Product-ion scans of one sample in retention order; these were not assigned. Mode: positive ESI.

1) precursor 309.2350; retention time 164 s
263.169, 100.0
164.099, 91.2
196.091, 76.9
264.142, 18.0
150.074, 15.6
96.103, 13.6
210.121, 11.7
165.056, 9.8
291.084, 3.7
197.070, 3.4
151.096, 2.4
211.115, 2.3

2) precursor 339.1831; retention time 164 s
311.206, 100.0
291.187, 44.0
321.159, 26.1
309.200, 14.9
320.158, 8.2
226.096, 7.4
310.153, 6.5
312.095, 6.2
293.128, 5.1
292.132, 3.0
196.137, 3.0
268.180, 3.0
322.038, 2.8
169.155, 2.5
212.200, 2.3

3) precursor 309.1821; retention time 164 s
263.201, 100.0
164.095, 88.1
196.081, 84.9
150.087, 21.1
96.007, 16.4
281.250, 12.3
292.126, 8.4
210.077, 8.0
266.200, 7.8
291.204, 7.7
224.090, 4.2
282.121, 2.6
196.981, 2.5
264.105, 2.4
195.010, 2.4
250.062, 2.1

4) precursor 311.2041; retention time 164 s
226.066, 100.0
169.046, 65.3
141.054, 18.1
283.159, 16.4
226.975, 15.3
293.214, 13.0
214.211, 10.8
294.181, 8.3
209.219, 7.0
148.084, 6.6
237.094, 5.5
224.051, 5.4
225.104, 5.1
198.040, 4.7
166.086, 4.5
170.012, 4.2
196.999, 4.1
292.172, 3.7
168.078, 3.5
212.186, 3.4
194.120, 3.4
240.261, 2.8
282.052, 2.8
182.061, 2.8
267.094, 2.6
284.207, 2.5
266.119, 2.4
265.143, 2.4

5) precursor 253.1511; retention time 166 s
210.174, 100.0
211.187, 63.6
182.195, 63.0
225.154, 59.3
138.077, 31.4
236.137, 30.3
183.204, 12.6
212.134, 8.5
194.128, 7.9
226.124, 6.3
112.131, 4.7
237.099, 4.2
193.131, 3.6
140.036, 3.4
155.143, 2.9
138.946, 2.7
165.063, 2.4
97.046, 2.1

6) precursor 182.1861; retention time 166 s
98.070, 100.0
97.092, 97.4
165.145, 87.0
166.097, 68.5
70.041, 47.6
138.172, 38.6
110.019, 12.9
87.067, 9.4
85.074, 3.3
82.112, 2.4
139.170, 2.2
122.094, 2.1
71.042, 2.1

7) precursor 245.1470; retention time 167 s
217.168, 100.0
216.175, 15.0
218.119, 10.9
98.088, 5.9
200.170, 5.8
120.111, 4.6
175.096, 3.1
172.124, 2.8

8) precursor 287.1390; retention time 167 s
244.163, 100.0
245.126, 78.2
259.120, 32.9
216.169, 25.0
138.066, 22.5
270.113, 13.4
246.061, 12.3
217.164, 9.3
260.060, 6.6
228.129, 5.8
271.112, 3.1

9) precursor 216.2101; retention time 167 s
200.200, 100.0
199.187, 88.6
98.132, 62.7
172.096, 54.2
120.155, 40.7
97.056, 29.4
173.123, 15.5
70.013, 10.8
130.025, 5.7
155.070, 5.3
109.133, 5.0
91.076, 4.7
121.065, 3.8
175.117, 2.3
188.076, 2.1

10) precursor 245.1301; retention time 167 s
217.135, 100.0
216.142, 70.5
218.218, 16.4
199.179, 9.2
227.076, 7.7
200.085, 7.0
120.021, 5.6
97.073, 5.5
172.117, 4.9
98.040, 4.1
228.071, 2.6
175.017, 2.4

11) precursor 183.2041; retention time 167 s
98.072, 100.0
166.103, 99.8
138.150, 46.0
165.126, 44.5
86.099, 19.2
155.175, 14.1
167.083, 11.9
70.022, 11.6
97.072, 11.2
110.054, 10.5
139.128, 9.5
141.106, 8.9
71.021, 8.8
99.074, 6.5
109.037, 2.5
111.122, 2.3
156.084, 2.2

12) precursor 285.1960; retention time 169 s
211.186, 100.0
200.162, 33.4
268.156, 28.7
212.125, 9.8
197.176, 7.1
172.173, 5.8
242.120, 3.3
86.068, 3.2
200.830, 2.7
269.178, 2.5
154.932, 2.4
214.237, 2.0

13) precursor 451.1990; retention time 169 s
433.152, 100.0
423.243, 73.8
380.170, 42.5
354.156, 33.1
283.156, 27.3
364.171, 24.3
424.188, 23.1
309.143, 22.2
406.153, 18.9
434.178, 18.2
226.095, 16.2
407.183, 9.3
355.198, 8.0
336.138, 7.7
255.083, 7.4
310.166, 7.1
381.226, 6.6
378.182, 5.5
405.185, 4.8
422.288, 3.7
382.134, 3.7
365.199, 3.6
284.084, 3.6
335.152, 3.0
269.105, 2.9
252.117, 2.2
212.068, 2.2
394.313, 2.2

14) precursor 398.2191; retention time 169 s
283.171, 100.0
226.085, 11.5
255.104, 11.1
380.174, 11.0
284.078, 7.4
173.099, 6.5
212.073, 4.3
244.118, 4.0
381.203, 2.9
155.101, 2.5

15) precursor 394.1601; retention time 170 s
366.133, 100.0
226.053, 33.6
376.176, 25.5
367.115, 21.7
297.109, 11.9
307.124, 11.0
252.189, 10.1
169.064, 6.0
377.232, 5.1
323.125, 4.6
222.166, 4.4
269.109, 4.1
308.006, 3.3
227.123, 3.3
349.068, 3.3
154.944, 2.8
350.213, 2.8
198.082, 2.4
333.090, 2.4

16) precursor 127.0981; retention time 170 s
99.122, 100.0
82.085, 44.8
69.981, 13.0
98.060, 9.5

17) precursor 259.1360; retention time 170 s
231.129, 100.0
203.082, 44.2
175.056, 26.6
84.120, 18.0
120.161, 16.9
130.116, 16.6
232.133, 12.8
214.164, 8.0
157.089, 4.8
204.032, 4.8
112.134, 2.7
157.949, 2.6
186.153, 2.5

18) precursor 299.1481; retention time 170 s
167.117, 100.0
131.089, 82.9
168.069, 81.3
130.063, 62.1
281.167, 46.7
209.118, 33.2
271.149, 30.8
254.111, 30.7
170.070, 29.1
132.132, 25.3
250.184, 21.5
255.041, 20.5
169.018, 19.7
280.228, 19.3
282.187, 17.0
257.028, 16.5
133.153, 16.1
268.908, 15.3
227.063, 14.9
270.051, 13.0
210.066, 11.7
186.112, 11.5
272.084, 9.2
171.041, 9.0
139.122, 8.9
185.204, 8.6
253.149, 8.2
263.967, 7.2

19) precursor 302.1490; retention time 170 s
284.130, 100.0
283.096, 81.1
274.172, 75.1
273.167, 50.9
260.154, 47.8
255.051, 36.1
285.163, 32.1
271.837, 31.1
213.073, 29.3
191.062, 27.8
231.082, 27.0
188.009, 23.9
242.087, 23.7
167.033, 20.5
227.025, 17.8
211.122, 16.1
232.264, 16.1
261.119, 16.1
275.120, 15.7
257.223, 14.6
205.203, 13.5
265.043, 13.3
258.047, 12.4
207.779, 11.9
150.087, 11.8
176.076, 11.7
200.195, 11.7
212.096, 10.8

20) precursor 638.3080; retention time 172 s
620.248, 100.0
510.215, 19.1
621.258, 18.3
610.275, 16.8
454.188, 15.2
507.228, 14.7
567.255, 8.2
453.212, 8.1
397.245, 7.4
602.288, 6.7
525.191, 6.7
592.295, 5.5
593.303, 5.1
396.151, 5.0
492.254, 4.8
466.140, 4.6
268.196, 4.6
541.158, 4.4
523.281, 4.3
603.346, 4.0
436.251, 3.9
619.149, 3.8
455.098, 3.6
508.237, 3.6
414.151, 3.5
511.241, 3.1
379.146, 3.0
300.084, 2.9

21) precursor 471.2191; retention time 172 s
454.122, 100.0
455.143, 24.1
317.152, 14.2
436.156, 13.1
453.206, 8.4
325.199, 7.3
300.115, 5.9
268.152, 4.0
437.203, 3.0
379.157, 2.8
426.200, 2.5
318.133, 2.4

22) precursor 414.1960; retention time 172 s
317.168, 100.0
397.192, 42.1
300.109, 27.5
318.082, 16.9
398.175, 10.1
187.107, 7.6
244.127, 7.0
211.100, 5.2
339.145, 4.7
369.133, 4.5
301.109, 4.3
171.117, 3.5
299.088, 3.2
311.163, 2.8
396.117, 2.5
268.005, 2.0

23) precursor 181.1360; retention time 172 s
153.103, 100.0
125.151, 50.1
163.056, 32.9
135.126, 6.9
121.107, 6.2
70.017, 4.3
137.091, 3.4
164.003, 2.7
154.032, 2.3
133.091, 2.2

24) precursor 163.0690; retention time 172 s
135.106, 100.0
121.124, 30.1
145.062, 24.2
133.099, 21.6
109.148, 8.1
134.059, 3.6
136.073, 3.4
146.007, 3.0

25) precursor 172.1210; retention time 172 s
115.105, 100.0
127.119, 62.3
155.100, 47.0
116.112, 17.3
154.013, 6.4
156.028, 4.2

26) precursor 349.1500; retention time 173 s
301.135, 100.0
331.170, 66.1
330.222, 31.8
332.179, 16.5
301.979, 11.6
282.141, 9.6
303.129, 9.1
283.095, 8.0
304.218, 7.4
321.165, 7.2
270.096, 6.3
288.149, 6.0
145.045, 5.9
222.085, 4.9
300.273, 4.9
322.031, 4.8
290.180, 4.8
316.124, 4.5
306.298, 4.5
204.121, 4.4
292.081, 4.2
294.098, 4.0
313.180, 4.0
205.101, 3.8
318.149, 3.8
258.008, 3.5
281.098, 3.3
305.225, 3.2

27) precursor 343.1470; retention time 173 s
189.120, 100.0
155.062, 52.9
268.154, 24.0
127.117, 18.1
326.118, 4.6
286.056, 4.4
325.209, 2.5
268.829, 2.3

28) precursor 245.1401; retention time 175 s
217.133, 100.0
218.177, 14.1
216.178, 12.7
200.131, 5.6
98.047, 4.2
120.103, 4.2
175.063, 3.5
172.112, 2.5

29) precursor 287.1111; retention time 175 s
244.102, 100.0
245.076, 85.3
259.173, 31.8
138.114, 23.4
216.212, 23.2
270.184, 13.1
246.081, 11.5
260.187, 9.3
217.161, 8.9
228.116, 5.7
155.136, 4.1
242.134, 3.0
258.022, 2.7
96.131, 2.6
271.029, 2.4
113.137, 2.1
138.958, 2.1
196.057, 2.1

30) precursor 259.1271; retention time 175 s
231.123, 100.0
203.090, 69.7
120.009, 29.8
214.124, 25.7
216.064, 25.2
175.092, 19.1
231.993, 19.1
242.181, 17.6
84.108, 13.8
157.196, 10.3
129.937, 7.3
229.249, 6.1
176.019, 5.7
241.097, 5.0
112.041, 4.9
240.148, 4.2
198.950, 3.6
217.207, 3.5
233.007, 3.4
110.046, 2.9
96.135, 2.7
218.949, 2.5
171.991, 2.4
161.085, 2.4
213.093, 2.3
218.162, 2.2
131.038, 2.1

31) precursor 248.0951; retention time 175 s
97.032, 100.0
200.135, 90.0
204.103, 78.9
230.162, 51.5
218.080, 50.0
143.049, 49.3
132.087, 36.1
201.038, 33.9
160.065, 30.7
212.137, 26.0
156.096, 24.3
188.164, 23.2
202.125, 22.7
144.036, 16.8
186.045, 15.9
176.145, 14.3
219.041, 14.1
170.090, 13.3
220.058, 13.0
220.908, 12.3
183.086, 12.2
231.116, 12.1
158.001, 12.0
162.047, 10.7
170.993, 10.2
205.048, 9.9
112.015, 8.6
174.040, 8.4

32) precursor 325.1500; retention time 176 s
308.126, 100.0
306.163, 82.4
256.063, 67.2
297.149, 67.1
307.120, 57.0
298.148, 26.8
280.060, 26.3
296.096, 23.9
278.063, 23.7
279.027, 19.8
277.100, 19.4
212.115, 16.0
281.132, 15.9
235.153, 15.6
112.026, 12.6
254.167, 12.5
293.900, 12.1
197.240, 11.5
211.176, 11.4
236.209, 11.2
260.278, 10.6
288.125, 10.4
179.900, 10.0
210.212, 9.4
200.046, 8.9
182.119, 8.7
295.228, 8.0
284.053, 8.0

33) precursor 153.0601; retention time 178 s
125.120, 100.0
84.099, 47.7
82.088, 23.2
70.023, 18.0
135.124, 3.0
124.126, 2.4

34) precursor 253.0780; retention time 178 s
210.227, 100.0
225.150, 65.7
182.156, 58.1
211.179, 42.7
236.107, 28.4
138.111, 21.3
224.162, 16.1
183.118, 8.7
194.081, 6.9
226.085, 6.3
236.990, 5.0
212.151, 4.0
206.091, 3.8
208.154, 3.8
193.226, 3.6
234.067, 3.5
235.138, 3.1
155.052, 3.1
112.116, 2.6
140.101, 2.4
97.125, 2.1
207.024, 2.0

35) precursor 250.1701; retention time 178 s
222.139, 100.0
233.127, 92.2
232.103, 91.0
205.109, 72.5
208.017, 58.4
214.022, 46.5
223.182, 42.7
207.021, 38.3
206.101, 36.3
188.126, 35.9
209.062, 32.1
176.145, 29.3
178.148, 28.6
110.016, 24.4
151.068, 22.1
105.965, 20.3
179.099, 20.2
225.245, 17.9
97.123, 17.6
189.982, 16.8
181.028, 16.7
166.974, 15.6
226.104, 14.9
196.207, 14.8
191.174, 14.3
234.201, 12.9
194.074, 12.8
162.031, 12.8

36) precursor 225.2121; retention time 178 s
197.125, 100.0
169.077, 29.1
113.043, 18.2
141.094, 16.9
84.081, 12.7
198.167, 11.9
112.120, 6.7
85.095, 6.4
180.207, 3.3
170.152, 2.4

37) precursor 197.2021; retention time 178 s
152.155, 100.0
171.095, 83.6
112.087, 49.9
84.063, 25.3
86.087, 24.5
169.140, 14.4
153.152, 13.6
180.163, 12.8
179.028, 9.5
141.016, 9.3
85.092, 8.8
98.059, 5.1
130.058, 4.1
151.039, 3.8
113.078, 3.6
170.088, 3.4
154.017, 2.7
100.084, 2.4
171.911, 2.1

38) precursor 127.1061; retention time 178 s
99.070, 100.0
82.072, 34.9
70.023, 18.4
98.078, 10.0

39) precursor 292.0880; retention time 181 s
244.151, 100.0
246.095, 61.7
97.008, 19.0
216.077, 15.7
198.167, 15.2
143.135, 12.6
274.154, 8.3
228.074, 7.9
120.115, 7.0
245.067, 5.4
226.125, 5.2
227.144, 4.9
112.091, 4.9
264.112, 4.6
156.069, 3.2
210.145, 3.2
209.054, 3.2
246.970, 3.1
202.124, 2.8
176.082, 2.4
130.075, 2.0

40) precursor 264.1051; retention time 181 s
132.097, 100.0
144.113, 99.6
246.101, 69.1
120.068, 56.0
186.115, 41.7
228.107, 32.8
168.073, 29.8
134.098, 28.6
156.039, 27.3
210.100, 16.5
164.107, 14.0
130.066, 13.6
174.054, 13.3
187.047, 12.7
150.124, 12.7
246.930, 11.6
105.138, 11.5
182.084, 11.0
162.117, 10.9
217.079, 10.2
204.033, 8.9
145.067, 8.4
198.120, 7.8
235.031, 7.5
133.066, 7.1
164.987, 6.9
236.097, 5.3
229.173, 5.0

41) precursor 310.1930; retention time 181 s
292.146, 100.0
166.105, 25.7
264.116, 24.1
282.128, 12.8
293.088, 10.8
178.100, 9.1
120.113, 8.8
132.152, 4.5
265.036, 3.1
244.098, 2.2

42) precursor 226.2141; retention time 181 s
155.066, 100.0
127.116, 15.0
72.031, 13.2
181.076, 8.1
208.081, 5.5
209.121, 2.5
69.994, 2.0
177.973, 2.0
198.979, 2.0

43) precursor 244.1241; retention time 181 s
198.088, 100.0
199.109, 14.3
171.115, 13.7
226.088, 4.5
227.072, 2.4
172.078, 2.1

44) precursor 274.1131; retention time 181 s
216.123, 100.0
256.074, 36.6
217.044, 16.3
257.025, 10.1
214.136, 6.3
228.132, 3.8
186.131, 2.7
232.104, 2.4
246.078, 2.2
188.076, 2.1
213.199, 2.0
204.037, 2.0

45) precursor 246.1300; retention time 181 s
216.149, 100.0
199.090, 84.1
228.155, 43.3
156.009, 37.6
97.084, 20.1
210.107, 19.0
200.140, 17.8
158.107, 16.5
229.106, 15.4
168.025, 14.5
217.133, 14.4
112.112, 13.8
198.081, 12.8
172.090, 11.2
202.044, 11.0
184.094, 10.2
169.056, 8.2
186.134, 8.1
171.119, 7.0
130.102, 6.9
182.017, 6.8
211.112, 6.1
174.072, 5.5
185.081, 5.5
157.082, 5.2
143.986, 5.1
201.130, 4.9
155.097, 4.7

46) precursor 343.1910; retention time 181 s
189.116, 100.0
155.073, 59.0
268.109, 25.3
127.105, 22.4
190.109, 3.9
326.072, 2.9
325.184, 2.2

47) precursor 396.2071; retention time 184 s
378.170, 100.0
322.181, 90.0
379.152, 63.7
211.111, 42.1
360.190, 38.6
331.095, 38.5
368.213, 35.5
336.179, 26.9
369.195, 26.7
323.089, 23.8
377.098, 22.8
306.132, 21.9
366.246, 19.0
253.076, 18.3
361.122, 15.8
305.184, 15.6
348.201, 14.0
186.213, 12.2
367.195, 11.9
337.156, 10.4
352.117, 10.2
359.165, 9.8
351.143, 8.7
283.071, 8.5
335.150, 8.4
183.071, 8.2
308.143, 7.9
332.089, 7.1

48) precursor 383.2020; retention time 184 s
286.144, 100.0
287.090, 16.9
173.042, 12.0
171.074, 6.1
296.125, 6.0
211.180, 4.9
268.136, 4.7
116.092, 3.7
142.071, 2.4
285.101, 2.4
365.170, 2.1

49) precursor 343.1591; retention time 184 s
189.082, 100.0
154.946, 61.6
268.124, 26.0
127.125, 14.4
325.055, 4.5
286.168, 3.7
269.180, 2.7
245.981, 2.3

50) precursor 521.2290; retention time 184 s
503.179, 100.0
452.225, 76.7
504.246, 75.3
406.184, 50.0
502.168, 49.9
407.205, 30.5
485.295, 25.4
505.137, 19.3
454.723, 18.4
281.296, 18.3
494.257, 14.9
474.289, 12.8
278.050, 11.7
450.109, 10.4
377.116, 10.4
453.164, 10.1
493.017, 9.1
408.199, 9.1
405.183, 8.6
458.256, 7.9
299.181, 7.6
467.921, 7.6
347.312, 7.0
446.091, 6.9
208.181, 6.8
466.101, 6.7
359.144, 6.7
194.928, 6.5

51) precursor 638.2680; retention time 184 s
620.278, 100.0
621.257, 27.1
619.233, 22.3
610.264, 17.0
510.287, 13.7
453.185, 12.2
602.284, 12.1
567.146, 9.7
454.314, 9.5
397.089, 9.5
507.201, 8.2
593.214, 7.4
592.277, 6.5
491.270, 5.5
438.346, 5.0
603.154, 4.9
541.264, 4.7
601.263, 4.7
466.204, 4.5
523.234, 4.4
549.072, 4.2
479.196, 3.9
509.271, 3.9
414.140, 3.9
524.335, 3.8
511.205, 3.6
611.260, 3.6
525.214, 3.4

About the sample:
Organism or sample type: Trichophyton erinacei
Instrument: Orbitrap Fusion
Extract: HP-20 resin, acetone eluate
Strain: IMI 101051
Material: culture broth extract
Medium: Sabouraud dextrose broth
Title: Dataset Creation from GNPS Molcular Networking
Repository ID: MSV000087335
